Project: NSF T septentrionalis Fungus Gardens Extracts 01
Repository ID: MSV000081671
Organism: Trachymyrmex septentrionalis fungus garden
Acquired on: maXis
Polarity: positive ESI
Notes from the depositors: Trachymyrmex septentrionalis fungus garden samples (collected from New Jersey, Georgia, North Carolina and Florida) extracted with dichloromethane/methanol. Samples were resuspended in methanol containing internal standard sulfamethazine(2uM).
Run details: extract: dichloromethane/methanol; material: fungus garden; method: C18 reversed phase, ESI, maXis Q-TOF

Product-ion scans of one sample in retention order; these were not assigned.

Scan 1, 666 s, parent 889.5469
**tall (33-100%)** 593.2758 594.2797 887.5660 889.5504
**medium (8-33%)** 533.2538 592.2646 595.2838 869.5551 885.6620 887.6509

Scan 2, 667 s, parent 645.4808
**tall (33-100%)** 645.4799
**medium (8-33%)** 193.1199 237.1055 245.1117 270.1114 293.1846 339.3221 417.2470 601.4537 643.4619

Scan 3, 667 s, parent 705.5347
**tall (33-100%)** 286.1465 304.1541 322.1622 350.1635 434.2850 462.2863 645.5109 703.5184 705.5353
**medium (8-33%)** 411.3568

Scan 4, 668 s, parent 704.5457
**tall (33-100%)** 286.1421 304.1550 322.1653 350.1602 434.2887 462.2859 704.5504
**medium (8-33%)** 245.1196 323.1645 435.2940

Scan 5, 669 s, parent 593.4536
**tall (33-100%)** 593.4566
**medium (8-33%)** 591.5150
**short (0-8%)** 202.1374 207.2101 265.2528 285.0143 309.3322 499.2619 543.4491 591.4259

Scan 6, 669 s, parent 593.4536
**tall (33-100%)** 593.4540
**medium (8-33%)** 327.1867
**short (0-8%)** 177.1681 279.1629 319.0375 422.3156 499.4513 556.1957 589.3980 590.4221

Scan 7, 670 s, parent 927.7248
**tall (33-100%)** 261.2228 599.4988 600.5112 601.5185 615.5065 797.5822 798.5966 924.0224 925.5545 927.7263

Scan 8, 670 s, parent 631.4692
**tall (33-100%)** 193.1178 237.1095 631.4737
**medium (8-33%)** 177.1121 194.1221 238.1125 281.0684 356.0742 357.0713 629.5884

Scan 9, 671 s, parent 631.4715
**tall (33-100%)** 193.1189 237.1095 629.5145 631.4773
**medium (8-33%)** 189.1586 238.1080 350.3038 351.2097 362.0116 512.4525

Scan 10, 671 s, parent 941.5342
**tall (33-100%)** 661.2294 662.2318 939.5248
**medium (8-33%)** 641.2394 644.2206 922.5034 937.5711 937.7477 939.7521 941.5357

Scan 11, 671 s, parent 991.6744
**tall (33-100%)** 991.6619
**medium (8-33%)** 383.1004 439.1879 696.5060 935.7313 936.7250 987.7423 988.6703 989.6757 989.7399

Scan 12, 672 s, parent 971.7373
**tall (33-100%)** 841.6130 842.6108 912.6937 913.6699 967.7035 968.7185 969.7337
**medium (8-33%)** 423.2347 822.6463 913.7106

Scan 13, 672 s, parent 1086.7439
**tall (33-100%)** 1086.7411
**medium (8-33%)** 217.1010 335.1522 381.1621 430.0776 708.5817 731.4935 791.3129 1083.8293 1084.7174

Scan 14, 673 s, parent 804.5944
**tall (33-100%)** 804.5959
**medium (8-33%)** 505.3818 802.6119
**short (0-8%)** 184.0783 354.2651 387.2376 411.3207 546.3464 617.5157 801.6194

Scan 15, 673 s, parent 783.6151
**tall (33-100%)** 322.2052 350.1996 351.2023 368.1994 467.3820 480.3316 498.3405 501.3542 527.3654 528.3793

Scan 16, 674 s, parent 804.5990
**tall (33-100%)** 804.5909
**medium (8-33%)** 192.0918 242.1569 493.4263 505.4023 801.6050 801.6577 802.6316
**short (0-8%)** 282.2474 507.4333

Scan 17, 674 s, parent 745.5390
**tall (33-100%)** 433.3095 657.4470 743.5474 743.5794 745.5431
**medium (8-33%)** 434.3134 483.2663 491.3883 523.3271 743.5043

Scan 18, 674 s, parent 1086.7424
**tall (33-100%)** 1086.7494
**medium (8-33%)** 460.1996 1084.8041
**short (0-8%)** 329.2176 432.0718 467.1898 476.2962 513.2860 1065.8024 1084.7300

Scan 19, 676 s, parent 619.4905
**tall (33-100%)** 617.4757 619.4919
**medium (8-33%)** 207.1773 211.1016 355.3638 375.1702 505.3472 507.3840 516.9760 617.1328

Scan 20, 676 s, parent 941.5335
**tall (33-100%)** 661.2266 662.2295 697.2654 939.5256
**medium (8-33%)** 663.2453 696.2529 698.2644 849.6456 938.7516 941.5311

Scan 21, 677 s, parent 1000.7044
**tall (33-100%)** 1000.7136
**medium (8-33%)** 326.9882 337.1289 355.0678 367.1021 395.1418 434.1826 805.5987 998.6832 998.8188

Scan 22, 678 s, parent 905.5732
**tall (33-100%)** 903.5618 903.6026 905.5720
**medium (8-33%)** 245.0984 575.4980 625.2656 627.2405 628.2542 781.5964 902.5516

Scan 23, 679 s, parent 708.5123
**tall (33-100%)** 495.2641 551.3289 607.3904 608.3929
**medium (8-33%)** 496.2722 552.3302 609.3959 663.4542 664.4611
**short (0-8%)** 687.4471

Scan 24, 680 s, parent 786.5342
**tall (33-100%)** 495.2636 551.3249 607.3903 608.3951
**medium (8-33%)** 496.2694 552.3323 553.3337 609.3982 663.4521 664.4575

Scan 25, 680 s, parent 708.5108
**tall (33-100%)** 495.2685 551.3280 607.3914
**medium (8-33%)** 496.2643 552.3359 608.3976 609.4074 663.4476 664.4549 687.4340

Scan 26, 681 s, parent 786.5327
**tall (33-100%)** 495.2660 551.3297 552.3312 607.3953
**medium (8-33%)** 496.2726 608.3964 609.3880 663.4529 664.4570
**short (0-8%)** 553.3266

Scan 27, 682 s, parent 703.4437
**tall (33-100%)** 685.4324
**medium (8-33%)** 552.3309 607.3977 608.3956 686.4275 687.4542 700.5980
**short (0-8%)** 286.1485 371.2078 701.3982

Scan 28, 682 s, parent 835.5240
**tall (33-100%)** 299.0630 355.0681 356.0724
**medium (8-33%)** 221.0826 239.0923 281.0484 285.0099 300.0626 357.0726 400.9889

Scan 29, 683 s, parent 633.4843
**tall (33-100%)** 193.1193 237.1110 633.4871
**medium (8-33%)** 277.1901 519.3590 631.3937
**short (0-8%)** 195.1210 232.2184 238.1194 631.5765

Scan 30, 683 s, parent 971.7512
**tall (33-100%)** 971.7450
**medium (8-33%)** 309.1295 487.3743 575.3926 702.4980 799.6124 800.6041 825.6303 911.6738 969.7371

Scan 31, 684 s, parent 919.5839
**tall (33-100%)** 641.2990 919.5925
**medium (8-33%)** 581.2734 591.2626 622.2736 639.2800 640.2856 902.5392
**short (0-8%)** 901.5386 917.5621

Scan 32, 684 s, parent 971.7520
**tall (33-100%)** 339.1431 430.3074 559.4059 576.3776 783.6068 841.6222 968.7137 969.6631 969.7305 969.7573

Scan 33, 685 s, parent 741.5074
**tall (33-100%)** 741.5085
**short (0-8%)** 203.1410 261.2483 332.2584 343.2135 378.3275 441.3387 504.3490 672.5629 739.5674

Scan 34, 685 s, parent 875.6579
**tall (33-100%)** 873.6406 875.6573
**medium (8-33%)** 213.1415 217.1109 270.2129 286.1034 553.2765 596.2678 597.2599 771.6142

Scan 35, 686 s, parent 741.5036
**tall (33-100%)** 741.5037
**short (0-8%)** 189.1643 256.2155 259.2404 309.1281 319.2221 411.3527 418.9831 671.5543 685.4326

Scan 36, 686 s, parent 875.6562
**tall (33-100%)** 875.6591
**medium (8-33%)** 217.1041 553.2762 593.2731 597.2648 873.6463
**short (0-8%)** 179.0747 267.1569 547.4188 771.6002

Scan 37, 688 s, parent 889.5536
**tall (33-100%)** 593.2769 609.2736 611.2454 887.5696 889.5523
**medium (8-33%)** 551.2495 608.2622 612.2568 613.2445 886.6257

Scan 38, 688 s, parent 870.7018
**tall (33-100%)** 295.0787 594.2856
**medium (8-33%)** 249.0715 251.0902 265.2502 277.0820 295.1215 312.0798 331.2515 397.2034

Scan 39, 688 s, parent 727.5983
**tall (33-100%)** 319.2228 433.3083 685.4426 727.5972
**medium (8-33%)** 187.1086 214.1698 259.2464 527.3299 546.3408 686.4343

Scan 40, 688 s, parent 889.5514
**tall (33-100%)** 611.2498 612.2492 889.5460
**medium (8-33%)** 551.2308 552.2379 593.2734 594.2747 609.2733 610.2632 887.5654

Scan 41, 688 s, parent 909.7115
**tall (33-100%)** 299.0637 355.0742 359.0282 429.0836 557.2180 558.2142
**medium (8-33%)** 239.0940 300.0611 356.0692 431.0849

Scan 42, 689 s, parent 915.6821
**tall (33-100%)** 557.2151 633.2366 912.6552 913.6634 915.6702
**medium (8-33%)** 634.2304 855.7299 911.7319 912.7378 913.5297

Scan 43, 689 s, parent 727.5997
**tall (33-100%)** 319.2240 433.3090 685.4409 686.4395 727.5994
**medium (8-33%)** 269.2246 345.2976 353.2082 377.3218 725.6072

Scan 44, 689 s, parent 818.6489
**tall (33-100%)** 818.6398
**medium (8-33%)** 245.1295 548.4052 550.4163 599.5376 661.5118 706.5292 707.5510 814.5558 816.6345

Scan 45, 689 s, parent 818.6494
**tall (33-100%)** 706.5214 818.6556
**medium (8-33%)** 281.1245 489.3440 601.5140 661.5389 662.5417 662.5677 707.5377 815.6346

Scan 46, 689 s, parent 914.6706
**tall (33-100%)** 557.2151 558.2194 633.2318 914.6717
**medium (8-33%)** 634.2375 855.7496 911.7292 912.5393 912.6547 912.7159

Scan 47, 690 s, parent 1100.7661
**tall (33-100%)** 1100.7557
**medium (8-33%)** 432.1876 445.3076 582.3497 686.2836 735.4815 1018.6701 1040.7469 1098.7756
**short (0-8%)** 1041.7335

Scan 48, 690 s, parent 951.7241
**tall (33-100%)** 721.3209 822.5944 823.6129 825.6130 948.6924 951.7252
**medium (8-33%)** 808.6099 821.5903 949.6914 949.7725

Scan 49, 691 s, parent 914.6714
**tall (33-100%)** 914.6643
**medium (8-33%)** 311.1131 390.1597 557.2167 558.2156 855.7438 856.7419 911.7289 912.6684 912.7412

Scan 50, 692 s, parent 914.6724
**tall (33-100%)** 557.2148 914.6699
**medium (8-33%)** 311.1166 558.2167 855.7318 911.5464 911.7188 912.6470 912.7275
**short (0-8%)** 901.5385

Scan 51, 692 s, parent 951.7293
**tall (33-100%)** 279.2355 671.2664 779.5778 821.5761 822.5916 823.6130 824.6074 947.6794 949.5562 949.6985

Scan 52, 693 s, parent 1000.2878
**tall (33-100%)** 225.0403 299.0593 337.1228 355.0692 359.0308 371.1032 431.0882 445.1110
**medium (8-33%)** 429.0897 430.0833

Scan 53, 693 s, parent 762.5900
**tall (33-100%)** 762.5863
**medium (8-33%)** 339.2862 448.3398 494.3448 495.3508 606.4644 650.4615 651.4548 706.6318
**short (0-8%)** 184.0860

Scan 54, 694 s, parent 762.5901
**tall (33-100%)** 762.5889
**medium (8-33%)** 336.2257 604.4489 606.4766 650.4626 651.4715 706.6312 760.6296
**short (0-8%)** 260.1295 281.2769

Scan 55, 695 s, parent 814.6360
**tall (33-100%)** 267.0846 285.0927 295.0822 313.0900 811.6360 812.6322
**medium (8-33%)** 448.2602 662.5207 706.5233 810.6331

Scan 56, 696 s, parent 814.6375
**tall (33-100%)** 221.0852 249.0728 267.0852 295.0828 296.0798 305.1283 313.0918 662.5278 810.6183 811.6306

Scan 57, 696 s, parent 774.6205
**tall (33-100%)** 706.6336 772.6132
**medium (8-33%)** 336.3167 529.3425 580.3443 615.5187 707.6367 759.5759 771.6259 772.5734

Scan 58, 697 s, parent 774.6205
**tall (33-100%)** 706.6320 707.6409
**medium (8-33%)** 285.0944 342.9881 356.0686 519.3956 603.5450 728.6319 771.6452 772.5846

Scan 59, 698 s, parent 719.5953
**tall (33-100%)** 719.5973
**medium (8-33%)** 320.1969 463.3506 562.4297
**short (0-8%)** 311.3054 371.3024 411.3674 430.2980 465.0113 691.5887

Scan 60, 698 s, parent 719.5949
**tall (33-100%)** 719.5923
**medium (8-33%)** 177.1657 203.1783 320.1858 404.3233 423.3490 562.4407 564.4424 716.5742 717.5928
